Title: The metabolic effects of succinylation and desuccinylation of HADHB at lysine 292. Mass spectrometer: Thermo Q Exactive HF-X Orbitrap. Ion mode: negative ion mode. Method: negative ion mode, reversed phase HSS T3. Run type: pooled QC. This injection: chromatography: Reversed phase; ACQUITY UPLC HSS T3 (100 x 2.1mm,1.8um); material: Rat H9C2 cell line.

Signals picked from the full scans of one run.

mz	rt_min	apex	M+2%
89.0234	0.11	4.1e7	-
87.0078	0.23	1.2e7	-
89.0234	0.30	4.3e7	-
87.0078	0.35	1.2e7	-
89.0234	0.49	4.2e7	-
87.0078	0.49	1.3e7	-
89.0234	0.55	4.2e7	-
83.0241	0.58	6.4e6	-
201.0241	0.59	1.0e7	12
178.9720	0.60	7.0e6	-
141.0155	0.65	9.7e8	1
305.0221	0.65	2.7e8	2
387.0267	0.65	2.4e8	3
223.0185	0.65	2.0e8	-
469.0262	0.65	1.6e8	3
551.0341	0.65	1.3e8	-
633.0355	0.65	9.6e7	5
715.0350	0.65	7.6e7	6
797.0431	0.65	4.4e7	-
961.0533	0.65	1.5e7	-
484.9998	0.65	1.1e7	-
731.0100	0.65	9.6e6	-
567.0050	0.65	9.0e6	-
649.0103	0.65	8.3e6	-
127.0003	0.65	7.6e6	-
880.0460	0.65	7.5e6	-
320.9957	0.65	6.7e6	-
289.0085	0.66	1.9e7	-
353.0052	0.66	1.1e7	-
78.9579	0.68	1.8e8	-
402.9938	0.68	7.2e7	-
282.9586	0.68	5.5e7	-
302.5327	0.68	4.5e7	-
364.9600	0.68	4.0e7	-
259.0227	0.68	4.0e7	-
565.0473	0.68	3.9e7	-
528.9656	0.68	1.6e7	-
96.9685	0.69	2.6e9	-
178.9721	0.69	2.4e8	-
260.9761	0.69	6.6e7	-
273.0376	0.69	5.3e7	-
132.0293	0.69	2.7e7	-
112.9362	0.69	1.9e7	-
156.9898	0.69	1.5e7	-
154.9272	0.70	1.5e8	-
156.9244	0.70	4.8e7	-
236.9307	0.70	3.3e7	-
274.8875	0.70	2.5e7	-
238.9282	0.70	1.1e7	-
198.9747	0.70	8.2e6	-
270.8447	0.71	3.1e7	-
272.8416	0.71	3.0e7	-
212.8861	0.71	2.9e7	-
214.8832	0.71	2.2e7	-
352.7797	0.71	2.1e7	-
292.8276	0.71	1.8e7	-
274.8386	0.71	1.0e7	-
354.7791	0.71	1.0e7	-
328.8031	0.73	1.7e7	-
390.7562	0.73	1.2e7	-
468.6971	0.73	1.2e7	-
486.6640	0.73	7.7e6	-
92.9268	0.74	1.1e9	-
94.9241	0.74	7.2e8	-
152.8826	0.74	1.4e8	-
150.8853	0.74	1.3e8	-
96.9209	0.74	1.2e8	-
266.8040	0.74	9.3e7	-
270.7970	0.74	9.2e7	-
210.8411	0.74	8.9e7	-
208.8440	0.74	6.5e7	-
154.8796	0.74	4.4e7	-
328.7554	0.74	4.4e7	-
272.7957	0.74	3.2e7	-
324.7613	0.74	3.0e7	-
284.7751	0.74	2.4e7	-
386.7160	0.74	2.3e7	-
384.7160	0.74	2.0e7	-
286.7718	0.74	2.0e7	-
562.5860	0.74	1.7e7	-
282.7764	0.74	1.5e7	-
558.5952	0.74	1.4e7	-
226.8150	0.74	1.0e7	-
224.8187	0.74	8.1e6	-
458.6525	0.74	6.6e6	-
268.8012	0.75	1.5e8	-
326.7583	0.75	5.6e7	-
212.8386	0.75	4.5e7	-
295.0483	0.75	4.2e7	33
108.9008	0.75	2.4e7	-
444.6753	0.75	1.9e7	-
502.6323	0.75	1.9e7	-
330.7541	0.75	1.9e7	-
560.5922	0.75	1.9e7	-
110.8981	0.75	1.5e7	-
500.6358	0.75	1.4e7	-
342.7326	0.75	1.3e7	-
576.5637	0.75	1.1e7	-
344.7304	0.75	1.0e7	-
578.5613	0.75	9.2e6	-
564.5821	0.75	8.3e6	-
460.6462	0.75	7.6e6	-
794.4276	0.75	7.4e6	-
340.7351	0.75	6.4e6	-
215.0322	0.76	1.5e8	30
442.6762	0.76	1.9e7	-
388.7582	0.76	1.7e7	-
446.6704	0.76	1.3e7	-
504.6279	0.76	1.3e7	-
388.7126	0.76	1.1e7	-
386.7606	0.76	1.1e7	-
470.6963	0.76	1.0e7	-
382.7198	0.76	9.8e6	-
440.6810	0.76	7.4e6	-
146.0447	0.77	5.9e7	-
330.7997	0.77	2.2e7	-
418.1100	0.77	1.6e7	-
332.7978	0.77	1.1e7	-
350.7824	0.77	9.1e6	-
506.6723	0.77	6.6e6	-
139.9838	0.77	6.6e6	-
92.9205	0.77	6.4e6	-
195.0440	0.79	3.6e7	-
306.0771	0.79	2.3e7	-
87.0078	0.79	1.7e7	-
134.0463	0.79	1.4e7	-
191.0183	0.79	1.0e7	-
302.0654	0.79	9.3e6	-
133.0133	0.79	9.2e6	-
279.0388	0.79	7.3e6	-
128.0345	0.80	8.5e7	-
185.9926	0.80	1.9e7	-
412.7348	0.80	9.3e6	-
328.0585	0.80	7.1e6	-
187.9899	0.80	6.6e6	-
292.8451	0.81	3.4e7	-
290.8474	0.81	2.6e7	-
232.8897	0.81	2.5e7	-
116.0705	0.81	1.8e7	-
294.8416	0.81	1.8e7	-
350.8055	0.81	1.4e7	-
130.0861	0.81	1.3e7	-
89.0234	0.82	2.8e8	1
116.9716	0.82	1.5e8	33
141.0162	0.82	7.5e7	-
234.8866	0.82	2.0e7	-
314.8917	0.82	1.6e7	-
316.8896	0.82	1.3e7	-
174.9305	0.82	1.2e7	-
198.9746	0.82	1.1e7	-
256.9343	0.82	1.1e7	-
348.8061	0.82	1.1e7	-
88.0393	0.82	9.9e6	-
176.9272	0.82	9.6e6	-
236.9306	0.82	9.1e6	-
258.9311	0.82	8.7e6	-
374.8512	0.82	7.9e6	-
236.8835	0.82	7.8e6	-
372.8507	0.82	7.4e6	-
146.9823	0.84	4.1e7	32
171.0270	0.84	1.0e7	-
352.8041	0.84	8.4e6	-
466.7205	0.84	7.0e6	-
78.9579	0.85	4.1e7	-
410.7395	0.85	1.2e7	-
125.0000	0.85	7.1e6	-
94.9241	0.87	4.1e8	-
141.0160	0.95	1.6e8	-
178.9722	0.95	1.7e7	-
116.0704	0.95	1.7e7	-
223.0186	0.95	1.6e7	-
114.0551	0.95	1.4e7	-
119.0337	0.95	1.4e7	-
198.9746	0.95	1.3e7	-
179.0554	0.95	1.0e7	-
280.9779	0.95	8.9e6	-
338.9363	0.95	8.4e6	-
176.0086	0.95	6.4e6	-
237.0912	0.96	1.6e8	3
124.0060	0.96	5.9e7	-
145.0607	0.96	3.6e7	-
295.0489	0.96	3.3e7	38
118.0499	0.96	3.1e7	-
139.9837	0.96	1.3e7	-
181.9652	0.96	9.6e6	-
104.0341	0.96	6.6e6	-
215.0322	0.97	2.1e8	30
146.0448	0.97	1.3e8	-
160.8413	0.97	5.9e7	-
162.8381	0.97	5.7e7	-
132.0293	0.97	2.1e7	-
164.8350	0.97	1.9e7	-
102.0550	0.97	8.0e6	-
277.0330	0.97	7.9e6	-
335.0681	0.97	6.4e6	-
195.8100	0.99	1.4e7	-
204.0034	0.99	1.2e7	-
195.0516	0.99	1.2e7	-
418.1103	0.99	1.1e7	41
199.8043	0.99	1.0e7	-
154.9273	1.00	1.2e8	-
132.9453	1.00	8.0e7	-
156.9244	1.00	3.8e7	-
212.8855	1.00	3.0e7	-
134.9423	1.00	2.9e7	-
274.8875	1.00	2.0e7	-
272.8417	1.00	1.8e7	-
270.8449	1.00	1.8e7	-
197.8077	1.00	1.7e7	-
332.8439	1.00	1.3e7	-
330.7999	1.00	1.2e7	-
334.8409	1.00	8.3e6	-
328.8034	1.01	9.5e6	-
110.9842	1.07	1.2e7	-
78.9580	1.09	1.5e8	-
229.0482	1.09	1.2e7	34
133.0128	1.10	4.9e7	-
281.0537	1.10	6.4e6	-
96.9685	1.11	1.5e9	1
216.9282	1.11	5.9e7	-
336.8864	1.11	2.3e7	-
314.9042	1.11	1.6e7	-
198.9172	1.11	1.1e7	-
456.8440	1.11	1.1e7	-
434.8630	1.11	9.4e6	-
394.8447	1.11	8.8e6	-
259.0221	1.11	6.5e6	-
194.9450	1.12	8.9e7	-
302.5327	1.12	5.2e7	-
176.9348	1.12	2.5e7	-
249.0391	1.12	1.1e7	-
134.8935	1.12	8.4e6	-
187.0387	1.12	7.5e6	-
151.0616	1.14	5.2e7	6
305.0680	1.14	2.8e7	-
124.9999	1.14	1.4e7	-
565.0467	1.14	1.4e7	-
442.0150	1.14	1.1e7	-
323.0273	1.14	9.9e6	-
402.0098	1.14	9.1e6	-
303.0335	1.14	8.6e6	-
278.0431	1.14	8.2e6	-
89.0234	1.15	6.9e8	1
195.0443	1.15	3.8e8	2
306.0767	1.15	3.4e8	4
96.9589	1.15	2.8e8	-
426.0209	1.15	1.5e8	3
180.0657	1.15	1.2e8	-
191.0183	1.15	1.0e8	-
134.0464	1.15	8.7e7	-
346.0561	1.15	8.1e7	-
112.9362	1.15	6.1e7	-
402.9934	1.15	5.6e7	-
199.0364	1.15	5.4e7	-
611.1442	1.15	5.3e7	14
606.0750	1.15	4.3e7	-
87.0078	1.15	3.3e7	-
540.0505	1.15	2.9e7	-
404.0518	1.15	2.3e7	-
148.0431	1.15	2.1e7	-
170.0229	1.15	2.1e7	-
662.1005	1.15	1.9e7	-
226.0126	1.15	1.6e7	-
760.0804	1.15	1.6e7	-
194.0380	1.15	1.4e7	-
98.9548	1.15	1.4e7	-
145.0129	1.15	1.4e7	-
505.9886	1.15	1.2e7	-
341.0394	1.15	1.2e7	-
187.0002	1.15	1.2e7	-
272.0884	1.15	1.2e7	-
444.0323	1.15	1.1e7	-
216.0428	1.15	1.0e7	-
328.0593	1.15	1.0e7	-
114.0264	1.15	9.1e6	-
184.9851	1.15	8.6e6	-
111.0186	1.15	8.3e6	-
338.9880	1.15	6.7e6	-
114.9321	1.15	6.4e6	-
128.0345	1.16	4.4e8	1
279.0387	1.16	1.1e8	32
243.0617	1.16	2.3e7	-
151.0247	1.16	1.1e7	-
164.0112	1.16	7.9e6	-
168.0459	1.17	1.9e8	-
266.0222	1.17	3.1e7	-
204.0223	1.17	1.8e7	-
116.0704	1.19	1.5e7	-
88.0393	1.20	1.3e7	-
226.0043	1.20	8.2e6	-
130.0861	1.21	4.8e8	-
137.1301	1.21	3.0e8	-
160.8412	1.21	6.5e6	-
267.0733	1.24	1.2e7	-
188.0451	1.24	7.0e6	-
250.0463	1.24	6.4e6	-
611.1444	1.27	1.5e7	-
305.0678	1.27	7.6e6	-
180.0657	1.30	3.2e7	-
114.0551	1.30	1.2e7	-
279.0388	1.31	1.8e7	-
117.0180	1.33	2.0e7	-
282.0833	1.33	1.4e7	-
103.0389	1.38	8.9e6	-
78.9580	1.45	4.9e7	-
178.9721	1.45	1.2e7	-
96.9590	1.46	6.3e7	-
89.0234	1.49	7.4e7	-
365.1351	1.49	9.7e6	-
115.0389	1.50	1.3e8	1
134.0464	1.50	5.4e7	-
364.0669	1.50	1.1e7	-
302.0646	1.51	1.0e8	33
326.1093	1.51	3.7e7	3
116.9713	1.51	9.3e6	-
266.0897	1.51	7.8e6	-
87.0078	1.55	1.1e7	-
83.0241	1.55	8.6e6	-
222.0295	1.71	2.0e7	-
246.0744	1.71	1.7e7	-
98.0237	1.71	9.0e6	-
284.0312	1.72	1.4e7	-
147.0440	1.72	1.1e7	-
164.0709	1.74	4.7e8	1
351.1326	1.74	1.8e7	-
262.0474	1.74	7.5e6	-
224.0265	1.75	6.6e6	-
101.0231	1.79	1.6e7	-
117.0546	1.85	1.7e7	-
87.0078	1.85	1.1e7	-
316.0799	1.99	1.5e7	-
87.0078	1.99	1.2e7	-
338.0614	1.99	9.4e6	-
254.0800	2.01	1.5e7	33
300.1068	2.01	8.7e6	-
218.1028	2.02	2.5e8	1
276.0609	2.02	1.1e7	35
179.0379	2.12	7.1e6	6
514.2119	2.12	6.6e6	-
87.0078	2.15	1.1e7	-
83.0241	2.15	6.6e6	-
290.1166	2.20	1.2e7	-
266.0712	2.21	1.5e7	32
328.0724	2.21	9.4e6	-
208.1137	2.22	3.0e8	1
207.1069	2.22	2.0e7	-
439.2148	2.22	9.0e6	-
417.2345	2.22	8.4e6	-
244.0892	2.22	8.1e6	43
306.0924	2.22	7.6e6	-
434.1841	2.23	1.1e7	-
412.2025	2.23	8.9e6	-
203.0821	2.25	2.2e8	1
261.0415	2.25	1.1e7	33
116.0495	2.25	8.7e6	-
323.0405	2.25	7.1e6	-
239.0591	2.25	6.6e6	28
285.0850	2.26	8.3e6	-
87.0078	2.28	1.0e7	-
89.0234	2.30	5.4e7	-
198.0318	2.33	2.0e8	33
255.9908	2.33	8.5e6	58
280.0349	2.35	1.0e7	35
117.0546	2.36	1.6e7	-
492.6987	2.38	1.5e7	-
181.0500	2.38	1.2e7	-
449.1838	2.43	1.1e7	-
87.0078	2.45	1.2e7	-
219.5624	2.46	1.2e7	-
178.9721	2.46	9.1e6	-
440.1303	2.46	8.2e6	-
167.0194	2.48	1.6e7	-
129.0546	2.57	5.9e8	1
211.0582	2.57	7.1e6	-
87.0078	2.61	1.1e7	-
141.0160	2.67	5.1e7	-
134.0464	2.67	4.1e7	-
332.0593	2.67	3.0e7	37
356.1033	2.67	2.3e7	4
296.0819	2.67	7.8e6	-
83.0241	2.72	6.4e6	-
89.0234	2.73	5.0e7	-
87.0078	2.75	1.1e7	-
165.0178	2.78	8.6e6	-
87.0078	2.88	1.1e7	-
178.0505	2.95	1.3e7	-
87.0439	3.06	1.3e7	-
231.0691	3.17	3.3e7	4
89.0234	3.27	4.9e7	-
192.0656	3.27	1.0e7	-
131.0704	3.34	3.4e7	-
89.0234	3.35	4.4e7	-
209.0450	3.35	8.7e6	-
186.1125	3.36	1.5e7	-
87.0078	3.37	1.1e7	-
274.1113	3.42	4.8e7	4
196.1339	3.42	8.7e6	-
296.0930	3.42	6.8e6	-
143.0704	3.42	6.8e6	-
121.0284	3.45	3.4e7	-
